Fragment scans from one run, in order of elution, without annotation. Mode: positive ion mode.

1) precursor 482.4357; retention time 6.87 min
133.0861;299, 177.1131;155, 178.1159;39, 195.1213;46, 221.1353;48, 283.1756;999, 284.1788;215, 315.2863;46, 465.3772;741, 466.3810;233

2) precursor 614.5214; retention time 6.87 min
133.0830;365, 177.1131;247, 221.1363;148, 265.1637;189, 337.1107;126, 415.2520;256, 416.2596;121, 597.4563;999, 598.4593;400, 599.4656;202

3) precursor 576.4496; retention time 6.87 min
105.0325;863, 105.0691;999, 107.0799;999, 213.1540;908, 249.0322;954, 306.2537;954, 337.0949;681, 442.7780;999, 535.0633;908, 574.3625;999

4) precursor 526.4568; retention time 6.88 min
133.0854;220, 177.1129;169, 221.1395;109, 271.2602;104, 315.2929;113, 327.2017;607, 328.2069;161, 509.4040;999, 510.4098;337, 511.4167;91

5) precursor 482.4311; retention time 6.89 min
133.0859;118, 177.1107;178, 183.2121;61, 221.1358;63, 271.2627;52, 283.1746;999, 284.1790;134, 465.3783;750, 466.3801;405, 467.3853;53

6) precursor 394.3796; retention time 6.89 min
125.1342;38, 133.0858;232, 141.1770;42, 151.0938;67, 151.1140;40, 177.1103;142, 195.1231;999, 196.1253;155, 377.3252;408, 378.3294;94

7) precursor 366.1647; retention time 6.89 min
87.9361;825, 147.0664;869, 154.0981;955, 220.8946;869, 229.0682;869, 271.2426;999, 313.2903;869, 317.1271;999, 318.0129;869

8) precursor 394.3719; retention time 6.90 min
107.0703;48, 133.0861;142, 151.0948;71, 177.1132;107, 183.2124;51, 195.1221;999, 196.1256;94, 197.1237;46, 377.3255;293, 378.3285;62

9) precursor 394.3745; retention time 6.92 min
133.0843;195, 134.0940;42, 151.0959;88, 177.1110;128, 183.2099;58, 195.1234;999, 196.1272;77, 377.3255;666, 378.3295;112, 379.3290;63

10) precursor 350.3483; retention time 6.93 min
111.0768;69, 113.1291;78, 127.1483;78, 131.0949;85, 133.0854;144, 145.8978;82, 151.0958;999, 152.0974;101, 220.8561;82, 333.2983;313

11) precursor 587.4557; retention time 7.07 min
133.0865;722, 287.1639;750, 289.1349;805, 365.1432;638, 424.2998;666, 524.7842;666, 578.9155;999, 579.4097;916, 579.9186;722, 585.9368;694

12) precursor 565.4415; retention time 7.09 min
276.1532;342, 334.0076;301, 399.2606;315, 459.2905;370, 505.3196;356, 521.4960;301, 556.8987;712, 557.3945;999, 557.8910;753, 559.3812;301

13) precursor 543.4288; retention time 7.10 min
117.0858;133, 211.1760;164, 350.2087;133, 534.8787;999, 535.3897;601, 535.8738;221, 536.3818;139, 537.3569;373, 537.8598;272, 541.8724;145

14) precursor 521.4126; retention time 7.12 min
201.1682;283, 401.1342;232, 414.7950;303, 461.4365;232, 497.0015;232, 512.8716;999, 513.3716;968, 513.8696;343, 515.3446;333, 515.8553;303

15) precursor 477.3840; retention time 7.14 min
102.0625;174, 285.2748;153, 362.7306;116, 468.8438;999, 469.3433;738, 469.8420;435, 470.3419;203, 471.3224;481, 471.8203;336, 475.3014;128

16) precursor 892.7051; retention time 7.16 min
133.0845;694, 177.1078;527, 389.8418;583, 559.5871;583, 661.2057;555, 676.3730;666, 717.8855;638, 875.6315;555, 876.6373;999, 877.6159;610

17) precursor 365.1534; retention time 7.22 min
96.9385;962, 243.1003;889, 323.8721;925, 339.2166;740, 342.1818;999

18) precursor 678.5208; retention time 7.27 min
111.0432;234, 163.9600;244, 243.1436;244, 257.1699;255, 261.1129;234, 287.1870;234, 337.0990;606, 365.1338;999, 394.2310;244, 525.2935;244

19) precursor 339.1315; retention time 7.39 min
107.9685;68, 152.0983;107, 206.8733;68, 240.9973;68, 287.1572;72, 310.9093;75, 328.9116;72, 337.1045;999, 337.2825;68

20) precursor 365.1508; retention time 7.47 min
97.9906;333, 135.0997;333, 151.0946;999, 207.0105;316, 299.9818;416, 341.9649;333

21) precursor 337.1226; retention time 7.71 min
100.0739;999, 186.8916;999, 247.1283;999, 335.1288;700

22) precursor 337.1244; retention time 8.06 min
151.0896;791, 184.8885;832, 227.1406;832, 245.9296;874, 261.1357;791, 308.8582;999, 318.1761;791

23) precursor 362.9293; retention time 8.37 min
105.0316;371, 139.9137;278, 153.1666;206, 163.0794;999, 164.0790;185, 179.0926;196, 213.8860;227, 279.2345;216

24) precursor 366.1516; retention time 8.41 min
107.9684;912, 223.0986;999, 318.8574;825, 319.2836;825

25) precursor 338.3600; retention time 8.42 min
107.0880;481, 126.1370;462, 154.1301;426, 156.1359;444, 170.1533;481, 179.0978;481, 198.1844;555, 273.9703;444, 321.3171;999, 322.3299;481

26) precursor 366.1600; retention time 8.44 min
243.1062;789, 364.2803;999

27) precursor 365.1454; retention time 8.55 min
135.1159;812, 139.9185;593, 141.1229;593, 226.9554;468, 243.0955;999, 245.7894;718, 259.1606;656, 319.2660;624

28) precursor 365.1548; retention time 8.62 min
107.9670;999, 123.9407;488, 163.0756;441, 226.9489;441, 243.0956;302, 280.9216;441, 303.9375;441

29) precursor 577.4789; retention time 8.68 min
270.2221;207, 327.7550;260, 386.3057;200, 490.8289;253, 513.9418;167, 557.4219;173, 568.9323;999, 569.4376;333, 569.9341;473, 571.9146;346

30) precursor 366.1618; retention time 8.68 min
107.9684;951, 146.1046;951, 149.0681;904, 195.1067;999

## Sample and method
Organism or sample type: Homo sapiens
Mass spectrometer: maXis
Preparation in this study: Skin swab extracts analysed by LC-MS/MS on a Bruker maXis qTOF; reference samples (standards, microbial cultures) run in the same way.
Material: skin swab
Project: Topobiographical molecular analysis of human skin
